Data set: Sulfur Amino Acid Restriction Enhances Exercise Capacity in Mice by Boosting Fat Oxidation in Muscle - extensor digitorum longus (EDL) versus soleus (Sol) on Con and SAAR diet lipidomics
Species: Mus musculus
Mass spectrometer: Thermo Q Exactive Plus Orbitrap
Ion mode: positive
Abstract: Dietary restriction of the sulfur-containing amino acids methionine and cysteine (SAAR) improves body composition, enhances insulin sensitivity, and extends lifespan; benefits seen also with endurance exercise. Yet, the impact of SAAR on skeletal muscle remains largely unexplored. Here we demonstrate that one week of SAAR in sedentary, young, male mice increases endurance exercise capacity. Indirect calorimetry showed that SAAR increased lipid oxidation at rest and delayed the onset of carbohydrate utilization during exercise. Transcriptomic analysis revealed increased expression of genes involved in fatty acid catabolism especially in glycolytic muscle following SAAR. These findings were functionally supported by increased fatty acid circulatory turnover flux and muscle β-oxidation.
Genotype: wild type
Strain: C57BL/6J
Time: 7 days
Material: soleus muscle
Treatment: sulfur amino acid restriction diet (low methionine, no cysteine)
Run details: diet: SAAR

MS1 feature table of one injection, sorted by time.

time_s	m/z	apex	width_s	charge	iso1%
843	484.320	1.8e5	10	-	-
845	753.586	7.2e5	11	1	43
845	517.424	3.6e5	8	1	45
845	718.573	3.6e5	14	1	47
845	882.598	2.9e5	10	1	55
845	303.231	2.4e5	18	-	-
845	809.489	2.1e5	13	-	-
845	750.521	1.7e5	10	-	-
846	642.316	1.1e6	8	1	28
846	397.366	8.5e5	8	1	29
846	446.362	5.7e5	10	1	35
846	646.257	5.7e5	10	1	28
846	659.343	4.4e5	10	1	36
846	664.298	3.2e5	10	-	-
846	778.552	2.9e5	10	1	46
846	738.503	2.9e5	11	1	49
846	771.706	2.7e5	14	1	46
846	654.639	2.3e5	7	-	-
846	634.482	1.7e5	25	-	-
848	458.101	1.5e6	10	1	23
848	786.744	1.2e6	22	1	53
848	800.758	7.0e5	11	1	63
848	926.231	4.5e5	7	1	51
848	762.503	3.3e5	8	1	35
848	812.757	3.3e5	17	1	61
848	305.023	2.8e5	7	-	-
848	553.212	2.7e5	10	1	35
848	476.089	2.7e5	10	-	-
848	722.510	2.4e5	11	1	62
848	814.774	2.2e5	15	1	76
848	705.462	2.1e5	8	-	-
848	393.075	1.9e5	10	-	-
848	499.165	1.8e5	8	-	-
849	773.731	1.5e6	42	1	26
849	730.681	1.2e6	45	1	53
849	759.716	6.8e5	45	-	-
849	482.362	5.8e5	8	1	34
849	924.234	4.0e5	7	1	46
849	637.623	3.8e5	106	-	-
849	781.692	2.5e5	32	-	-
849	760.691	2.0e5	18	-	-
849	777.717	1.8e5	34	-	-
850	870.598	2.8e5	10	1	51
850	798.690	2.7e5	34	-	-
850	864.552	2.1e5	7	-	-
850	792.619	1.9e5	7	-	-
850	509.503	1.7e5	10	-	-
852	981.857	2.2e5	18	1	58
852	625.586	2.0e5	102	-	-
852	441.224	1.9e5	43	-	-
852	636.627	1.8e5	31	-	-
853	760.674	6.8e5	25	1	29
853	649.517	2.4e5	8	1	41
855	634.539	8.3e5	10	1	48
855	557.416	5.7e5	8	1	41
855	665.581	5.3e5	8	-	-
855	580.492	5.3e5	10	1	36
855	636.556	3.9e5	8	1	50
855	552.461	3.5e5	11	-	-
855	834.501	3.1e5	11	1	53
855	593.488	2.7e5	8	-	-
855	479.372	2.1e5	7	-	-
855	617.488	2.0e5	8	-	-
855	782.695	1.7e5	25	-	-
855	791.731	1.7e5	43	-	-
856	631.446	1.5e6	10	1	40
856	858.599	9.8e5	11	1	65
856	608.524	7.3e5	10	1	39
856	783.671	5.1e5	36	-	-
856	554.477	5.0e5	10	1	35
856	797.686	4.7e5	31	-	-
856	744.697	4.4e5	36	-	-
856	818.733	4.0e5	35	1	62
856	776.713	3.0e5	45	-	-
856	630.511	2.4e5	42	1	41
856	753.762	2.2e5	40	-	-
856	620.466	2.1e5	14	-	-
856	768.680	1.7e5	20	-	-
857	788.519	5.8e5	10	1	43
857	746.284	4.6e5	8	1	33
857	674.511	2.4e5	10	-	-
857	550.555	2.4e5	10	-	-
857	794.565	1.7e5	22	1	72
859	784.727	1.6e6	39	-	-
859	796.583	1.6e6	10	1	43
859	769.757	3.4e5	29	-	-
859	757.621	3.1e5	11	1	45
859	788.554	2.7e5	10	-	-
860	429.372	1.2e6	18	1	30
860	862.533	2.1e5	10	1	60
862	814.571	5.8e5	15	1	45
862	795.597	2.2e5	11	-	-
863	586.437	7.2e5	10	1	45
863	798.539	5.1e5	11	1	49
863	733.621	3.8e5	11	-	-
863	818.636	3.3e5	10	1	48
863	589.399	3.1e5	10	1	49
863	761.254	3.0e5	11	1	45
863	673.542	2.7e5	10	1	46
864	744.590	1.2e6	11	1	48
